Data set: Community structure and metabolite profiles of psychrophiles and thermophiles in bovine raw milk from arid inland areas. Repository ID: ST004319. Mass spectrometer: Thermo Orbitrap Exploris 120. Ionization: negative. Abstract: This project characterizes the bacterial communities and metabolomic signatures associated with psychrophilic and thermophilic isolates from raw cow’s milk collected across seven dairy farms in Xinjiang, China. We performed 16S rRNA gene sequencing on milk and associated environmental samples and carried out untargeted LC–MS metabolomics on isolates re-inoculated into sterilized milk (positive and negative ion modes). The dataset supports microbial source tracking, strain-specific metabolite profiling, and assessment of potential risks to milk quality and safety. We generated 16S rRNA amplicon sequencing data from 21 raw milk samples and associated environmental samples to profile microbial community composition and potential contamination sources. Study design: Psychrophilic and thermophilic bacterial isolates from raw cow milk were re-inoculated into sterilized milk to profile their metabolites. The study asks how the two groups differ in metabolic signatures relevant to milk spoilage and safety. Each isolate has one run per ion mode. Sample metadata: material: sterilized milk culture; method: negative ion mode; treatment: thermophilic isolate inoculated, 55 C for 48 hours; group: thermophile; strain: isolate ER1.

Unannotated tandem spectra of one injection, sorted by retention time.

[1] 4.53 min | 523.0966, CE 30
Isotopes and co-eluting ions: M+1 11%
VS [above 60% of base peak]: 68.171 155.718 192.133 299.052 319.059.

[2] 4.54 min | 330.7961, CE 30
VS [above 60% of base peak]: 100.019 250.838 330.796.

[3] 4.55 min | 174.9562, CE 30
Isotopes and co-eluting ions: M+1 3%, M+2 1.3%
VS [above 60% of base peak]: 146.961. M [5-25%]: 44.998 118.966 130.059 174.956. W [below 5%]: 112.049.

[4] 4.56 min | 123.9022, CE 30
VS [above 60% of base peak]: 123.902. M [5-25%]: 71.005 94.031.

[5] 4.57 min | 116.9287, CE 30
VS [above 60% of base peak]: 116.929. W [below 5%]: 73.030 99.926.

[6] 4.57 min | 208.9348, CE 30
VS [above 60% of base peak]: 76.970 191.056. S [25-60%]: 77.933.

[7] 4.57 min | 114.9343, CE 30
VS [above 60% of base peak]: 114.934. M [5-25%]: 50.415 59.219 71.051.

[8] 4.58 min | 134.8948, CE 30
VS [above 60% of base peak]: 134.895. W [below 5%]: 92.025.

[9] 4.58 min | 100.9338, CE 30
VS [above 60% of base peak]: 100.934. S [25-60%]: 73.030. M [5-25%]: 57.035 59.014 63.025.

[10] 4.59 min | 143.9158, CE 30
VS [above 60% of base peak]: 99.926. M [5-25%]: 114.105 143.917.

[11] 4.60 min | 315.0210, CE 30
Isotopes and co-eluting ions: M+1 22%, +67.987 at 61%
VS [above 60% of base peak]: 269.017. S [25-60%]: 89.026 205.093 250.635.

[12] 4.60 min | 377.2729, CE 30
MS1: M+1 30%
VS [above 60% of base peak]: 114.591 149.040 149.060 210.045.

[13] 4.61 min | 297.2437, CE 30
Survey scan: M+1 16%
VS [above 60% of base peak]: 297.242. M [5-25%]: 64.033 75.341 82.811 99.063 129.260 193.622 200.698.

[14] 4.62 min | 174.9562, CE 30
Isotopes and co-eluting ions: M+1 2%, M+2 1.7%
VS [above 60% of base peak]: 146.961. M [5-25%]: 44.998 118.966 130.059 174.956. W [below 5%]: 112.049.

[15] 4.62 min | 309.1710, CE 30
VS [above 60% of base peak]: 246.956 279.953. S [25-60%]: 179.108 262.951 264.967 272.972 290.983 291.987. M [5-25%]: 66.902 92.968 110.116 244.941.

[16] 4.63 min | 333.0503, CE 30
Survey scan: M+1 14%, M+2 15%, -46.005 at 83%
VS [above 60% of base peak]: 154.948. S [25-60%]: 259.673.

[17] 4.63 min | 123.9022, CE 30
VS [above 60% of base peak]: 123.902. S [25-60%]: 124.040. M [5-25%]: 123.009 124.030.

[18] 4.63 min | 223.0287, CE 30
VS [above 60% of base peak]: 223.030. M [5-25%]: 58.172 81.169 101.448.

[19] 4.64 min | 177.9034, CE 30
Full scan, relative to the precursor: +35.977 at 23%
VS [above 60% of base peak]: 177.903. S [25-60%]: 41.214 48.514 89.547 103.962.

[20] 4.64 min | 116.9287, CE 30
VS [above 60% of base peak]: 116.929. W [below 5%]: 73.030 99.926.

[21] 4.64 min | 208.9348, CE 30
VS [above 60% of base peak]: 76.970 165.129 191.057. S [25-60%]: 58.040.

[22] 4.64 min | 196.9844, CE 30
VS [above 60% of base peak]: 178.893. S [25-60%]: 177.896 196.984. M [5-25%]: 141.067.

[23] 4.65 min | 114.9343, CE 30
VS [above 60% of base peak]: 114.934. M [5-25%]: 44.998 51.900 74.069 94.981.

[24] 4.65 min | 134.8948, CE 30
VS [above 60% of base peak]: 134.895. W [below 5%]: 92.026.

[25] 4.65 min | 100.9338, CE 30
VS [above 60% of base peak]: 100.934. M [5-25%]: 57.035 59.014 73.030. W [below 5%]: 45.065.

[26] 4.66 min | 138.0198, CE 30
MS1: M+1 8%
VS [above 60% of base peak]: 138.020. M [5-25%]: 108.022.

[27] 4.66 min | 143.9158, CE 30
VS [above 60% of base peak]: 99.926. S [25-60%]: 143.916. M [5-25%]: 103.661. W [below 5%]: 59.653.

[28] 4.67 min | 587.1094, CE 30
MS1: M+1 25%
VS [above 60% of base peak]: 363.064 383.068. S [25-60%]: 455.421 481.489 566.626.

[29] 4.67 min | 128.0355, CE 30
VS [above 60% of base peak]: 128.036. S [25-60%]: 112.866.

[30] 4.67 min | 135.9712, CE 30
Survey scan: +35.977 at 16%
VS [above 60% of base peak]: 135.971. M [5-25%]: 57.563 64.644 92.273 92.377.

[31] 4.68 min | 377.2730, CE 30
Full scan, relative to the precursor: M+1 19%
VS [above 60% of base peak]: 93.214 102.532 160.995 188.576 278.379 355.298.

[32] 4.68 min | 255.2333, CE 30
VS [above 60% of base peak]: 255.233. M [5-25%]: 64.175.

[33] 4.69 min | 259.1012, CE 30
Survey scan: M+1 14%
VS [above 60% of base peak]: 259.101. M [5-25%]: 57.537 105.420.

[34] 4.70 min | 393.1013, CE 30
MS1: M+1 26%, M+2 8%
VS [above 60% of base peak]: 171.947 393.101. S [25-60%]: 99.926 127.957. M [5-25%]: 100.934 116.929 145.968 154.945 172.952 320.073 336.033 347.010 375.093. W [below 5%]: 331.103.

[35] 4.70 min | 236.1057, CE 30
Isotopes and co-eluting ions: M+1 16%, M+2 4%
VS [above 60% of base peak]: 236.106. S [25-60%]: 192.116. M [5-25%]: 116.148 218.096.

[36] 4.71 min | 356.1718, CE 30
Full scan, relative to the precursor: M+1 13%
VS [above 60% of base peak]: 61.989 85.333 87.465 136.234 140.092 210.136.

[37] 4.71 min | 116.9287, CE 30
VS [above 60% of base peak]: 116.929. W [below 5%]: 73.030 99.926.

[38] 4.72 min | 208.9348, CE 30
VS [above 60% of base peak]: 191.057. S [25-60%]: 76.970 101.087 147.081 159.915.

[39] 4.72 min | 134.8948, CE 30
VS [above 60% of base peak]: 134.895. M [5-25%]: 134.867. W [below 5%]: 134.047 134.938 135.031 135.045.

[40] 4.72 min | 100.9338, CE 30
VS [above 60% of base peak]: 100.934. M [5-25%]: 59.014 73.030. W [below 5%]: 57.035 72.929.

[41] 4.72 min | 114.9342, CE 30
VS [above 60% of base peak]: 114.934. M [5-25%]: 64.030 71.014 71.050.

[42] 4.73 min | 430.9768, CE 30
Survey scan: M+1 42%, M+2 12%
VS [above 60% of base peak]: 116.928. S [25-60%]: 194.907. M [5-25%]: 275.971.

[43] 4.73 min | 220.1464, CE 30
VS [above 60% of base peak]: 220.147. M [5-25%]: 82.517 124.340 126.396 193.594.

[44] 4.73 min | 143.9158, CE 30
VS [above 60% of base peak]: 99.926. M [5-25%]: 86.061 100.999 143.916.

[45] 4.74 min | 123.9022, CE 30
VS [above 60% of base peak]: 123.903. M [5-25%]: 49.848 81.707 104.674.

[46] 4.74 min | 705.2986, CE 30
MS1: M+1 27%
VS [above 60% of base peak]: 85.030 103.040. M [5-25%]: 388.278 575.836.

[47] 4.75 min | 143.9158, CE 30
VS [above 60% of base peak]: 99.926. S [25-60%]: 100.926 100.934. M [5-25%]: 41.966 71.099 136.922 143.916.

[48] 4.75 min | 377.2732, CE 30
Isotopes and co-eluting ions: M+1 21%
VS [above 60% of base peak]: 71.240 103.442 105.066 233.056.

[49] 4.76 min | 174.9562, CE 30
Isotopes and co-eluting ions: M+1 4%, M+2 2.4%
VS [above 60% of base peak]: 146.961. S [25-60%]: 44.998. M [5-25%]: 112.049 118.967 130.059 174.957. W [below 5%]: 85.029.

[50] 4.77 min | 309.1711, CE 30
VS [above 60% of base peak]: 246.956 279.953. S [25-60%]: 99.009 262.951 272.973 290.983. M [5-25%]: 100.934 244.940 247.957 263.952 264.967 291.991 307.275.

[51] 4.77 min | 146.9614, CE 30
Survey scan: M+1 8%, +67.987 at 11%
VS [above 60% of base peak]: 118.967. S [25-60%]: 44.042 44.998 85.059 87.948 102.934.

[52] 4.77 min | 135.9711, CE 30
VS [above 60% of base peak]: 135.972. M [5-25%]: 133.118.

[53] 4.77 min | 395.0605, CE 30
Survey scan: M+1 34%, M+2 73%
VS [above 60% of base peak]: 77.472 87.642 107.744 185.320.

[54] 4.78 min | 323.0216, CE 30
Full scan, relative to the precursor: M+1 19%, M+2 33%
VS [above 60% of base peak]: 100.901 179.438.

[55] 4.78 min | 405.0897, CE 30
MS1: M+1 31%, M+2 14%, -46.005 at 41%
VS [above 60% of base peak]: 94.066 226.985 269.034 278.230 301.797 391.092.

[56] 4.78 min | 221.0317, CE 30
VS [above 60% of base peak]: 221.032. M [5-25%]: 52.552 75.786.

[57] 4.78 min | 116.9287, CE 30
VS [above 60% of base peak]: 116.929. W [below 5%]: 73.030 99.926.

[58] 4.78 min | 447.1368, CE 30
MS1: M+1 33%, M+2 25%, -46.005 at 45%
VS [above 60% of base peak]: 269.036. S [25-60%]: 53.690 54.360 55.530 68.621 70.310 71.590 141.270 143.573.

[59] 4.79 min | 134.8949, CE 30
VS [above 60% of base peak]: 134.895. M [5-25%]: 134.867. W [below 5%]: 134.047 134.938 135.031 135.045.

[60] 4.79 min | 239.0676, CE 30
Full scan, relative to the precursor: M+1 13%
VS [above 60% of base peak]: 239.068. M [5-25%]: 58.715 59.096 73.693 107.260 194.908 223.029.

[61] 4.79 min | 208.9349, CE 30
VS [above 60% of base peak]: 191.058. S [25-60%]: 76.970 137.854.

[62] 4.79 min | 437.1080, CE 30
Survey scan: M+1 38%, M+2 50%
VS [above 60% of base peak]: 51.606 52.808 54.757 100.194 122.339 277.889.

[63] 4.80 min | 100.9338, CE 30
VS [above 60% of base peak]: 100.934. M [5-25%]: 73.030. W [below 5%]: 57.035 59.014.

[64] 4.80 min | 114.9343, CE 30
VS [above 60% of base peak]: 114.934. M [5-25%]: 57.494 90.687. W [below 5%]: 68.183 79.745.

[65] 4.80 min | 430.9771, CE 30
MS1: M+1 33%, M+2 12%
VS [above 60% of base peak]: 116.929. S [25-60%]: 194.906. M [5-25%]: 63.955 213.017 269.142 308.995 329.856 424.013.

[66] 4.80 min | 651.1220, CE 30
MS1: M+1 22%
VS [above 60% of base peak]: 86.030 218.980 269.833 397.258 427.074 561.481 582.971.

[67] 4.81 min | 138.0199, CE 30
VS [above 60% of base peak]: 138.020. M [5-25%]: 136.892 137.025 137.892.

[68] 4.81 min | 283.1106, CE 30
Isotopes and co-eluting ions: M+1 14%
VS [above 60% of base peak]: 283.111. M [5-25%]: 63.986 72.959 117.121 181.945.

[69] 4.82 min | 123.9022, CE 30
VS [above 60% of base peak]: 123.902. M [5-25%]: 94.030. W [below 5%]: 94.980 95.014 96.045.

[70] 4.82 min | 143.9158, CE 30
VS [above 60% of base peak]: 99.926. S [25-60%]: 143.916. M [5-25%]: 99.081 117.053.

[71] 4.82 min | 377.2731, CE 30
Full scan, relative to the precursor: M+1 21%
VS [above 60% of base peak]: 55.165 98.262 114.964 115.878 119.089 131.181 136.492 155.753 173.251 289.395.

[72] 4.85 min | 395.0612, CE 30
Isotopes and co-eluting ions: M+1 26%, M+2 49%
VS [above 60% of base peak]: 116.929. S [25-60%]: 60.260 349.008. M [5-25%]: 383.020.

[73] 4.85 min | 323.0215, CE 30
VS [above 60% of base peak]: 174.958 227.006 295.051 311.744.

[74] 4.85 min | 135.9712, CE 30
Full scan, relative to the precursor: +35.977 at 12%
VS [above 60% of base peak]: 135.971. M [5-25%]: 80.965 83.870 113.959.
